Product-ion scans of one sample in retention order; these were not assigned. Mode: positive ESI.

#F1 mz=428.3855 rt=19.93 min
410.4142(999), 341.1233(960), 285.2108(779), 318.9495(719), 411.3600(602), 383.4224(571), 309.3613(393), 365.4196(374), 270.2896(371), 368.2755(262), 370.3762(223), 219.9716(187), 288.2746(183), 382.4085(178), 209.0164(136), 287.3598(126), 271.1896(125), 343.2443(119), 297.1238(117), 354.0752(107), 337.3749(95), 269.2870(94), 214.9962(93), 265.9629(93), 420.0035(79), 371.0608(76), 351.3711(76), 379.3324(75), 328.3293(73), 255.2952(70), 357.3434(66), 253.3026(66), 395.0093(60), 186.1918(60), 129.0967(59), 142.0719(59)

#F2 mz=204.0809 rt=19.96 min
204.0804(999), 177.0700(10), 143.1626(5)

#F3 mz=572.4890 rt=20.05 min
557.5665(999), 460.4061(950), 555.6027(413), 558.5562(390), 554.4244(319), 461.4623(198), 184.1207(197), 500.6625(194), 563.6583(112), 513.3895(106), 364.4163(82), 514.4877(81), 501.6024(68), 487.1331(64), 561.3354(61), 406.4088(44), 444.5065(42), 306.3717(40), 516.5040(40), 556.6124(39), 468.7699(38), 372.4014(37), 383.3572(34), 512.1198(33), 442.7381(32), 509.5482(31), 499.6816(29), 536.5377(27), 496.2017(25), 476.4984(25), 307.3507(24), 485.4685(22), 473.5027(21), 373.4465(21)

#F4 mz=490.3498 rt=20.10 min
473.3539(999), 472.3422(983), 213.1882(799), 413.3790(374), 430.3651(291), 384.3162(221), 445.4612(220), 455.4558(210), 434.3270(176), 405.0435(174), 301.3710(154), 432.3719(136), 227.2747(134), 414.4770(121), 378.3979(119), 427.3639(111), 444.3468(110), 462.4559(108), 341.3440(102), 411.4536(88), 431.5284(88), 482.5299(85), 109.0888(81), 243.2595(80), 470.7781(78), 345.3144(77), 315.1794(69), 481.5093(68), 141.1164(67), 276.2740(66), 361.0064(63), 210.1524(60), 376.4122(59), 222.2397(58), 249.2699(54), 374.3438(53)

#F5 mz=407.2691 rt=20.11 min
133.0860(999), 285.1911(268), 111.0606(260), 238.1378(230), 311.9896(225), 372.9520(224), 137.9899(222)

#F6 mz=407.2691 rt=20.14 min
389.3869(999), 347.3198(341), 239.2042(231), 133.1173(141), 390.3738(140), 371.3167(94), 328.7921(75), 305.2423(67), 379.3344(64), 301.3573(63), 89.1067(53), 177.2235(52), 149.1673(47), 362.3059(47), 181.1542(46), 361.3056(41), 333.3110(41), 317.3965(39), 363.6751(38), 365.4305(36), 189.1351(36), 169.1022(36), 354.8090(33), 167.1007(33), 351.2672(31), 261.2503(31), 163.1524(30), 372.2775(28), 284.3062(26), 294.1111(25), 303.3765(24), 295.1594(23), 289.3500(23), 344.9661(22), 366.2657(22), 331.7786(21)

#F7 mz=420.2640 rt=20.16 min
402.3300(999), 403.3012(546), 375.3388(158), 385.1986(119), 362.2703(113), 195.1235(100), 376.3219(64), 321.1971(62), 404.2412(56), 193.0927(52), 359.3032(50), 206.2513(50), 360.2923(49), 290.3095(48), 393.9077(47), 294.1720(47), 349.3347(46), 310.3136(44), 302.1752(44), 137.1490(42), 280.1522(36), 139.1030(35), 378.3477(34), 334.8398(34), 379.3368(31), 244.1373(31), 269.2744(31), 374.4525(30), 108.9670(29), 314.0022(28), 226.0868(26), 318.3939(25), 171.0093(24), 279.1571(24), 295.2126(24), 191.1213(23)

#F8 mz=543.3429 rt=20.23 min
485.3651(999), 526.2914(921), 525.2711(655), 534.7782(329), 535.5199(271), 508.5122(248), 483.4169(214), 496.5398(174), 458.1488(163), 531.9895(147), 500.0569(125), 507.4622(115), 459.1976(115), 522.6693(113), 373.3289(112), 482.5386(97), 477.2715(93), 498.4631(91), 537.4428(91), 431.7324(78), 501.3710(75), 392.1302(75), 216.2139(67), 439.3694(67), 481.4881(66), 275.0074(64), 455.2900(62), 466.3003(61), 293.1515(60), 443.4900(57), 390.3865(57), 527.2797(56), 447.7752(55), 192.8779(51), 486.3474(49), 375.1038(47)

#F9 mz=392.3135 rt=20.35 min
374.3017(999), 250.1360(441), 221.0990(262), 220.0862(198), 262.2287(174), 347.2762(163), 222.2073(140), 276.2470(136), 280.0929(132), 375.3574(130), 264.1759(93), 238.1418(92), 279.2257(91), 167.0171(53), 148.9332(51), 149.9609(47), 192.0850(47), 290.1875(47), 332.3560(38), 248.2558(32), 178.1050(26), 164.0170(22), 278.2901(22), 249.2776(20)

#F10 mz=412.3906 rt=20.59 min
394.3888(999), 352.4113(817), 395.4043(810), 349.3539(496), 367.3334(460), 348.4211(293), 370.1596(273), 403.7956(239), 335.1997(193), 353.3501(173), 301.2292(126), 366.3095(124), 327.2475(107), 351.3384(104), 309.2303(102), 297.0282(83), 175.0598(79), 241.1343(78), 271.0794(77), 385.1851(75), 325.3156(73), 402.6761(71), 317.2818(68), 372.3554(64), 404.4761(59), 324.3974(58), 290.1751(58), 212.2688(57), 365.1183(56), 180.8674(55), 236.1710(55), 304.7645(53), 384.2867(52), 342.3352(52), 371.3984(49), 326.2575(48)

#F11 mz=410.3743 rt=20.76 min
350.3195(999), 352.4008(662), 392.3377(364), 393.3077(91), 369.1671(77), 365.4325(70), 307.3391(30), 148.1095(27), 351.4341(25), 354.2502(24), 280.1789(21)

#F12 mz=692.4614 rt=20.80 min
184.0505(999), 660.6728(664), 674.7721(518), 675.7227(293), 367.2528(198), 506.6627(188), 580.4907(165), 607.4829(155), 648.5714(150), 633.3202(122), 608.4625(121), 637.4995(112), 572.4102(111), 587.6564(109), 399.3471(106), 491.4752(99), 629.2398(98), 577.8001(98), 632.4431(97), 351.3940(95), 663.0661(93), 392.4397(90), 656.7242(89), 683.2006(87), 489.7324(83), 676.4514(79), 552.3990(79), 658.3062(75), 650.2262(74), 310.7291(72), 573.4124(70), 465.1039(68), 589.2165(67), 547.7846(64), 621.5428(64), 475.4067(62)

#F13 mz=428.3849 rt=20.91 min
341.0225(999), 411.3634(537), 383.4033(534), 318.9332(527), 359.0605(285), 410.2765(260), 371.1433(187), 269.2416(171), 270.2743(165), 372.3609(161), 309.3708(135), 347.3898(84), 355.2871(81), 316.2565(76), 393.3917(76), 343.0424(74), 185.1493(72), 344.2959(67), 312.3276(65), 310.7366(59), 223.2556(56), 402.1595(50), 129.0312(50), 303.2963(47), 368.1883(46), 386.2405(45), 339.3707(45), 370.4276(45), 314.3712(45), 288.2169(44), 285.0771(43), 127.9880(43), 367.2781(41), 325.1355(41), 315.2045(41), 205.2251(40)

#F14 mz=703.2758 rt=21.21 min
617.3322(999), 618.4070(171), 383.1809(161), 469.2907(157), 235.0996(154), 184.0681(126), 685.6319(110), 148.9598(76), 199.0525(71), 531.3680(70), 433.3331(59), 401.1766(57), 451.3145(46), 686.6359(42), 643.4949(39), 303.3209(31), 503.3952(26), 684.6976(24), 537.3011(23), 591.5855(22), 538.3688(21), 645.4587(20)

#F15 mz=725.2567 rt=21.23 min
666.6514(999), 708.1384(297), 627.7164(246), 707.2156(209), 667.5861(208), 706.5026(200), 665.5779(199), 340.2234(185), 184.1147(154), 662.4623(129), 694.0245(129), 653.2272(124), 601.7103(123), 691.6635(119), 626.7346(116), 678.7726(114), 560.7877(114), 608.8217(109), 649.6406(105), 640.3579(102), 513.4171(88), 687.0856(87), 676.7283(86), 250.8285(84), 641.1211(80), 623.5500(75), 364.4266(72), 315.3531(70), 374.4182(69), 670.5899(64), 280.3065(63), 427.4879(60), 433.3602(60), 688.6274(59), 552.6523(58), 675.7417(58)

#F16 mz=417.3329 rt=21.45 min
354.3823(999), 336.3557(134), 399.3446(113), 223.1461(74), 305.1358(64), 400.4576(31), 371.2924(22)

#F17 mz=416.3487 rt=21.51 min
399.3438(999), 398.4091(488), 371.3323(270), 229.2067(252), 223.2051(165), 228.1101(151), 305.2227(145), 361.2839(144), 304.3477(139), 380.4005(128), 339.0986(111), 360.2556(105), 381.3549(102), 267.1897(82), 354.1321(74), 319.3846(69), 242.1973(67), 269.2722(66), 227.2150(65), 210.1996(62), 327.8373(60), 255.2912(60), 311.3048(58), 200.1697(57), 374.4033(56), 365.6535(54), 357.2420(54), 342.3835(54), 375.3547(52), 285.2011(51), 408.4720(48), 231.2277(48), 358.2486(48), 321.3785(47), 211.2072(46), 356.0928(45)

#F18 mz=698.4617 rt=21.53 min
649.4969(999), 664.4919(911), 666.4769(250), 648.5007(166), 621.6146(86), 681.5416(72), 184.0335(57), 640.4072(40), 645.5729(38), 639.5176(35), 680.4479(28), 295.2093(26), 689.2939(25), 654.0283(23), 500.9577(22)

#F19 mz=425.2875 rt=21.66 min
408.4413(999), 365.3367(556), 293.3075(191), 322.2888(175), 416.8459(148), 226.2078(141), 369.1985(138), 389.4022(106), 367.2273(102), 362.1949(97), 307.2990(89), 267.2682(88), 347.1980(81), 243.2643(80), 285.2103(78), 368.2281(78), 379.4139(74), 210.2580(72), 383.0863(70), 296.1778(64), 233.2759(63), 311.2848(63), 299.2730(57), 337.3270(56), 341.0842(54), 302.1581(52), 343.1669(51), 295.1359(49), 361.3683(48), 384.2388(48), 167.0609(45), 207.1876(44), 253.1980(43), 351.4108(41), 228.2642(39), 411.0809(36)

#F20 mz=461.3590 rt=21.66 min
461.3626(999), 418.2413(981), 417.2319(130), 176.9931(126), 350.3424(82), 215.2547(74), 338.2876(72), 453.3450(71), 174.2141(70), 222.0751(63), 95.0857(61), 150.8724(60), 256.0463(57)

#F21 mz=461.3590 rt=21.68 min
443.4016(999), 418.2870(728), 405.2719(425), 444.3954(301), 403.4516(296), 401.2789(286), 453.1481(254), 373.4532(233), 374.4033(168), 417.4167(147), 416.2766(142), 419.2107(113), 376.4358(106), 348.3302(104), 400.3944(102), 307.2006(93), 339.2631(87), 289.2682(83), 321.3261(83), 420.1685(75), 155.0247(72), 401.9343(63), 399.3289(58), 316.3326(56), 255.2159(55), 341.2761(53), 429.9879(53), 223.2187(48), 340.0080(46), 234.2324(46), 123.0992(45), 410.0925(44), 333.2088(43), 285.2892(43), 330.3810(42), 163.1797(42)

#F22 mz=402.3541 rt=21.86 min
283.2633(999), 284.2667(938), 149.0597(22), 109.1006(21)

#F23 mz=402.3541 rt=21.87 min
283.2740(999), 284.2647(794), 385.3668(233), 329.2683(164), 216.1696(106), 135.0764(83), 171.1043(82), 347.2391(76), 244.2299(73), 200.1635(38), 343.2294(38), 386.2506(29), 163.1717(28), 357.4397(28), 361.3444(26), 181.1303(25), 227.2130(23), 367.1674(22), 301.2551(20)

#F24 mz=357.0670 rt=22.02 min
339.3281(999), 269.1278(598), 245.2126(337), 216.1983(321), 287.1235(298), 141.1039(252), 340.3450(235), 315.2254(229), 226.1665(178), 286.1199(173), 267.1249(171), 329.3464(163), 297.2802(151), 115.0279(136), 285.2551(134), 326.6706(119), 233.2293(118), 231.2906(113), 138.1630(109), 313.0827(107), 225.1095(105), 268.1472(89), 255.2194(79), 299.3033(76), 283.2418(70), 181.1507(64), 345.3937(61), 123.0443(61), 235.7867(60), 211.2031(59), 320.3677(57), 109.1122(52), 147.1042(51), 187.0318(42), 261.0992(41), 271.1062(41)

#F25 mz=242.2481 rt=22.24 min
200.1341(999), 225.1505(190), 224.2262(72), 200.9874(54), 184.0013(48), 86.0272(45), 167.1985(43), 208.1808(35), 158.1103(31), 198.7843(26), 144.0797(24), 57.0464(21)

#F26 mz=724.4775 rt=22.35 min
675.5051(999), 690.4893(917), 692.4861(397), 647.4547(135), 674.5409(134), 715.5765(84), 637.4475(74), 184.0039(71), 520.4356(57), 657.3472(56), 706.6138(51), 665.4648(42), 707.5093(36), 666.6129(35), 627.6458(33), 716.1792(29), 648.6274(26), 662.4213(26), 329.0036(25), 416.4378(25), 385.7903(23), 664.5507(22)

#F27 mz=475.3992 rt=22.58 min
363.3513(999), 321.3196(256), 460.4691(155), 403.4671(84), 364.3979(76), 209.1337(47), 461.5112(41), 322.3358(35), 457.4612(35), 419.4055(26)

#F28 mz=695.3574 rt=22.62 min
686.9515(999), 677.6462(688), 678.5464(347), 637.5507(274), 184.0515(233), 597.7042(197), 651.3310(170), 648.5663(162), 625.5476(146), 636.5314(143), 560.5033(134), 607.6284(123), 635.6664(120), 369.2775(120), 660.7725(115), 615.7395(111), 386.9258(108), 557.4830(106), 592.4897(95), 613.4923(93), 507.3901(89), 325.2991(87), 663.4635(86), 620.7378(86), 367.2077(84), 496.4919(83), 374.0638(81), 452.3564(73), 610.3467(70), 275.1139(69), 295.3070(68), 676.8170(67), 185.0795(66), 679.4125(61), 524.3477(61), 601.6191(58)

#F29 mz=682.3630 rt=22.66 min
581.2426(999), 637.3054(532), 525.1804(153), 393.0862(41)

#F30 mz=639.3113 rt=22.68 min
583.2485(999), 527.1863(302), 582.2455(221), 639.3120(163), 526.1838(145), 394.0898(84), 395.0915(73), 393.0864(41), 337.0231(34), 338.0269(26), 471.1234(23), 339.0283(21), 525.1796(20)

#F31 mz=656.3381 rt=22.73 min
377.2627(999), 376.2586(831), 292.2022(438), 293.2050(332), 184.0742(119), 413.0234(93), 527.3622(87), 335.8800(70), 565.4770(68), 342.2068(62), 413.8084(60), 550.2784(59), 203.1147(54), 428.4932(53), 98.9419(49), 98.9381(49)

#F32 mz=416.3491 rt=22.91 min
283.2630(999), 345.9767(522), 327.9661(269), 346.9720(188), 328.9641(114), 344.9748(108), 398.4037(76), 107.0141(75), 326.9673(73), 129.8769(64), 125.0092(63), 249.9981(58), 194.2165(57), 171.0849(54), 236.0278(53), 261.1166(53)

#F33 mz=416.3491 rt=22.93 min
283.2252(999), 399.3558(897), 398.3495(820), 381.0657(377), 371.2648(294), 327.1807(154), 328.9974(148), 353.3007(141), 305.2487(135), 408.3660(128), 356.1240(111), 245.0293(107), 312.2332(104), 345.0648(102), 360.1822(100), 372.2932(96), 400.1860(92), 328.0463(90), 338.3156(87), 287.2888(86), 234.1646(82), 129.0364(79), 193.0645(79), 139.1386(79), 346.0362(77), 367.2441(74), 370.4017(73), 294.3328(71), 233.1866(63), 358.4393(60), 222.1358(58), 378.4208(57), 289.2783(50), 335.1733(49), 387.3287(46), 290.0496(45)

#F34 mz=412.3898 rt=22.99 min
376.3659(999), 394.4077(274), 395.4019(115), 367.2989(76), 239.1078(65), 377.2077(45), 141.0630(43), 349.3466(40), 370.4241(34), 256.9770(29), 331.1224(27), 221.1161(25), 227.0867(24), 368.2908(24), 310.3876(23), 352.4236(22), 300.3707(20)

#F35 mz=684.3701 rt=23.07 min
639.3751(999), 667.5975(443), 638.5507(304), 429.1593(295), 569.5400(206), 635.5881(190), 666.4996(178), 625.6110(120), 355.2385(115), 626.6186(110), 652.5111(98), 599.3574(96), 593.5956(84), 624.5045(60), 543.4209(58), 596.6107(58), 285.2664(57), 283.3560(57), 649.5303(51), 650.6335(48), 359.0001(43), 477.5154(43), 532.5294(42), 583.9377(41), 582.3741(39), 341.0910(38), 611.2826(37), 621.3454(37), 439.3799(36), 433.1852(35), 571.6146(33), 640.2391(31), 501.3845(31), 524.6548(29), 552.8090(26), 228.1881(26)

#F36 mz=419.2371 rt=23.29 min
297.1526(999), 221.0563(500), 116.9666(303), 193.0143(207), 219.0682(73), 401.2786(69), 181.0209(31), 323.1621(29), 167.0337(23), 363.1765(21)

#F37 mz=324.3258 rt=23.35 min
306.3120(999), 307.3328(636), 268.2189(308), 282.3054(307), 265.1974(221), 142.1472(209), 254.1842(147), 279.2112(119), 264.1861(115), 308.3773(114), 266.1975(98), 269.1391(93), 139.0409(85), 295.3376(68), 137.0596(65), 198.2079(65), 239.2256(59), 229.1385(58), 247.1583(56), 85.1114(55), 287.3546(53), 278.1940(51), 212.2608(48), 250.2422(44), 237.0596(43), 249.1553(42), 105.0114(41), 244.1288(40), 140.1046(39), 81.0571(36), 119.0477(36), 123.0868(35), 213.2162(33), 86.1094(33), 280.2108(32), 304.8041(32)

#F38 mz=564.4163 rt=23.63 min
480.4428(999), 508.4248(480), 481.4336(189), 547.5383(93), 546.5226(87), 509.4094(66), 424.4736(26)

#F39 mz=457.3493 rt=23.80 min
439.4381(999), 401.2971(429), 397.2493(322), 383.2270(238), 394.4103(226), 440.3845(221), 399.4643(215), 307.2368(176), 449.4555(102), 315.2417(90), 357.2610(88), 355.3783(88), 341.1946(84), 295.0823(79), 411.3000(74), 343.8592(67), 428.4243(66), 303.2787(65), 427.6746(63), 337.2336(59), 309.3033(58), 345.3044(57), 311.3112(57), 381.4486(56), 412.3606(54), 277.3115(53), 423.2328(53), 373.0359(52), 430.4415(51), 389.3319(48), 414.7424(46), 296.1481(45), 317.1530(45), 429.6599(44), 193.1303(43), 313.2678(43)

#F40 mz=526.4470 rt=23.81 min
283.2632(999), 199.1329(847), 526.4461(483), 184.0733(33)

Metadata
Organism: Homo sapiens
Acquired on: LTQ Orbitrap Velos
Preparation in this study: MPLEx chloroform/methanol extraction of cells; lipid (organic) phase dried and analysed by LC-MS/MS on an LTQ Orbitrap Velos, HSS T3 column, positive mode.
Time: 12 h
Treatment: mock infection (no virus)
Method: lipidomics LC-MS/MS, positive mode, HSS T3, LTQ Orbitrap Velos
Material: primary lung fibroblasts
Project: Primary human fibroblasts lipidome response to an icMERS coronavirus
